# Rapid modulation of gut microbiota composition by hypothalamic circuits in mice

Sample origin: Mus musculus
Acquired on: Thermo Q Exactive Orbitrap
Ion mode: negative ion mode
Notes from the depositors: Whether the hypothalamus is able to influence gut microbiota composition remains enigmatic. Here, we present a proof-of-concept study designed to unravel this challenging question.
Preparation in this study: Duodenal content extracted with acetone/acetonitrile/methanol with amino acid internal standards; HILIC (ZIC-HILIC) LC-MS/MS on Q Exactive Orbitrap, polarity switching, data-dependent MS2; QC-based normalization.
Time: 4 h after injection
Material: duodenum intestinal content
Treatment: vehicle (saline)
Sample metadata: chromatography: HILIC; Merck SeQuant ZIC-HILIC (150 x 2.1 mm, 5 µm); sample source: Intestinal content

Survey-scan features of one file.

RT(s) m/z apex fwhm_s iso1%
710 222.9843 5.4e4 26 -
713 129.9770 5.8e5 22 -
713 261.0225 1.4e5 29 -
716 193.0361 6.4e5 19 -
716 90.9933 1.5e5 29 -
719 74.0250 6.9e5 26 -
719 226.0397 4.8e5 13 -
719 164.0399 4.0e5 13 -
719 240.0106 2.3e5 10 -
719 173.0941 6.1e4 38 -
723 113.0371 8.2e5 10 -
723 238.9942 5.8e5 13 -
723 114.0209 3.8e5 13 -
723 91.0273 3.6e5 16 -
723 165.0414 3.5e5 48 -
723 201.0888 1.3e5 16 -
723 304.0786 1.2e5 13 -
723 78.9593 1.1e5 23 -
723 91.9906 8.3e4 74 -
723 150.0412 6.0e4 19 -
723 172.0625 5.6e4 16 -
723 115.0414 5.4e4 90 -
723 173.0577 4.4e4 93 -
723 78.9569 4.0e4 13 -
726 115.0050 7.3e5 13 -
726 200.0185 4.9e5 16 -
726 68.9958 3.4e5 32 -
726 71.0140 2.5e5 26 -
726 125.0023 1.7e5 19 -
726 308.0988 7.8e4 48 -
726 98.9498 7.0e4 26 -
726 255.2327 3.6e4 35 -
726 311.2230 2.8e4 35 -
729 505.2257 5.5e5 13 -
729 207.0452 2.4e5 13 -
729 217.0081 2.0e5 13 -
729 222.0000 2.0e5 13 -
729 246.1096 1.3e5 10 -
729 432.2103 1.1e5 16 -
729 82.9546 1.1e5 32 -
729 135.9722 7.1e4 80 -
729 172.0990 4.8e4 42 -
729 183.0053 4.6e4 109 -
729 141.0320 3.2e4 26 -
729 82.9466 2.6e4 32 -
732 154.9998 1.7e5 90 -
732 347.1575 1.1e5 19 -
732 514.2843 8.9e4 13 -
732 236.0053 6.1e4 35 -
732 126.0211 5.4e4 77 -
732 205.0361 3.2e4 32 -
736 135.0322 5.4e5 16 -
736 140.9874 4.0e5 61 -
736 229.0120 3.3e5 16 -
736 214.0492 3.2e5 10 -
736 549.1662 2.2e5 29 -
736 303.2330 2.1e5 156 -
736 90.9826 1.7e5 16 -
736 90.9948 1.6e5 26 -
736 172.9588 1.4e5 26 -
736 361.1736 6.5e4 10 -
736 174.0029 6.1e4 35 -
736 146.0834 5.8e4 102 -
736 160.0626 5.6e4 262 -
736 418.1946 5.5e4 29 -
736 143.0362 5.4e4 83 -
736 134.0009 5.2e4 90 -
736 283.2642 4.6e4 131 -
736 324.1202 4.5e4 16 -
736 159.0675 4.4e4 48 -
736 185.0134 4.3e4 25 -
736 197.9639 4.2e4 19 -
736 156.0676 3.9e4 26 -
736 181.0727 2.8e4 29 -
739 218.9645 1.6e5 42 -
739 162.0784 6.7e4 35 -
739 91.0216 5.2e4 51 -
739 138.0321 3.8e4 13 -
739 237.0621 2.5e4 32 -
742 202.0842 5.7e5 13 -
742 128.9609 4.9e5 54 -
742 347.0403 4.7e5 13 11
742 317.1470 4.3e5 13 -
742 90.9812 4.0e5 45 -
742 435.1192 3.7e5 13 -
742 247.0937 2.8e5 13 -
742 129.9770 2.4e5 29 -
742 264.9342 4.2e4 19 -
742 267.9529 3.0e4 29 -
745 146.9672 1.0e6 29 -
745 203.0681 3.0e5 16 -
745 83.0256 1.4e5 67 -
745 235.9541 1.3e5 29 -
745 142.9829 8.0e4 35 -
745 96.0100 7.2e4 86 -
745 208.9352 6.1e4 26 -
748 68.9958 3.6e5 67 -
748 526.2151 2.4e5 10 -
748 254.0154 2.0e5 32 -
748 279.2329 1.9e5 185 -
748 226.9969 1.9e5 29 -
748 188.9826 1.8e5 22 -
748 217.9924 9.6e4 16 -
748 229.0045 9.5e4 86 -
748 92.0107 7.3e4 19 -
748 160.0449 5.4e4 157 -
748 185.0576 5.2e4 29 -
748 144.9930 4.5e4 35 -
748 197.0568 2.6e4 35 -
752 300.0491 8.7e5 16 10
752 331.1262 2.2e5 10 -
752 304.1150 6.7e4 13 -
752 368.0369 6.1e4 19 -
752 121.0056 4.7e4 38 -
752 139.0050 4.6e4 144 -
755 91.0276 3.8e5 58 -
755 233.0783 2.0e5 16 -
758 303.1311 7.1e4 29 -
758 229.0118 6.6e4 29 -
758 402.2946 4.0e4 122 -
758 84.0097 4.0e4 80 -
758 171.0424 3.5e4 42 -
758 208.0833 3.4e4 35 -
758 780.5104 3.3e4 26 -
761 135.0325 7.7e5 38 -
761 78.9582 2.8e5 16 -
761 182.9980 1.2e5 61 -
764 282.0359 7.1e5 13 -
764 78.9588 5.4e5 10 -
764 140.0130 2.4e5 13 -
764 246.1096 1.9e5 10 -
764 298.0098 1.2e5 13 -
764 152.9970 1.1e5 13 -
764 68.9941 4.2e4 67 -
768 232.0942 3.0e5 10 -
768 375.2756 1.8e5 122 27
768 400.2791 1.5e5 131 -
768 295.2279 6.7e4 74 -
768 451.2682 5.6e4 16 -
768 299.2592 3.4e4 67 -
771 549.1665 2.3e5 19 -
771 91.0285 2.3e5 13 -
771 333.0593 2.0e5 13 -
771 207.0154 1.2e5 19 -
771 572.0809 6.8e4 16 -
771 103.0048 5.6e4 74 -
771 249.9424 5.0e4 51 -
771 310.9321 4.9e4 22 -
771 205.0360 4.6e4 16 -
771 297.2438 4.6e4 102 -
771 280.2364 4.1e4 64 -
771 127.0527 3.0e4 32 -
771 189.9325 2.6e4 35 -
774 159.9664 5.6e5 19 -
774 91.0273 3.2e5 22 -
774 176.9371 2.8e5 16 -
774 174.9479 2.6e5 22 -
774 314.9054 1.6e5 13 -
774 168.9824 8.9e4 22 -
774 91.0203 7.4e4 106 -
774 259.0129 4.7e4 13 -
774 198.9186 4.6e4 26 -
774 390.8704 3.6e4 19 -
774 404.1792 3.2e4 19 -
774 397.2602 3.0e4 45 -
774 218.1040 2.2e4 38 -
777 164.9581 5.8e5 32 -
777 175.0734 4.6e5 13 -
777 216.9290 2.5e5 22 -
777 232.9317 1.9e5 48 -
777 327.2333 1.3e5 115 -
777 191.0207 1.0e5 38 -
777 329.0730 4.6e4 22 -
777 137.1058 3.9e4 57 -
777 327.2545 3.6e4 35 -
777 267.0723 3.4e4 13 -
777 189.0525 3.4e4 29 -
777 134.9447 3.0e4 19 -
780 216.0995 6.2e5 13 -
780 259.0222 1.3e5 16 -
780 229.9377 8.6e4 42 -
780 180.9320 8.6e4 26 -
780 336.8875 8.5e4 16 -
780 284.9158 7.7e4 26 -
780 154.9295 7.1e4 29 -
780 130.9588 6.9e4 86 -
780 220.9628 5.2e4 64 -
780 238.0208 5.2e4 29 -
780 112.0418 3.9e4 29 -
780 190.0190 3.8e4 54 -
780 73.9708 3.4e4 35 -
780 69.0091 2.9e4 16 -
780 124.0164 2.5e4 13 -
784 131.0475 9.7e5 13 -
784 132.8692 4.8e5 38 -
784 91.0275 3.8e5 22 -
784 134.8663 2.7e5 35 -
784 276.1202 2.4e5 13 12
784 187.9426 2.1e5 38 -
784 133.0107 1.6e5 58 -
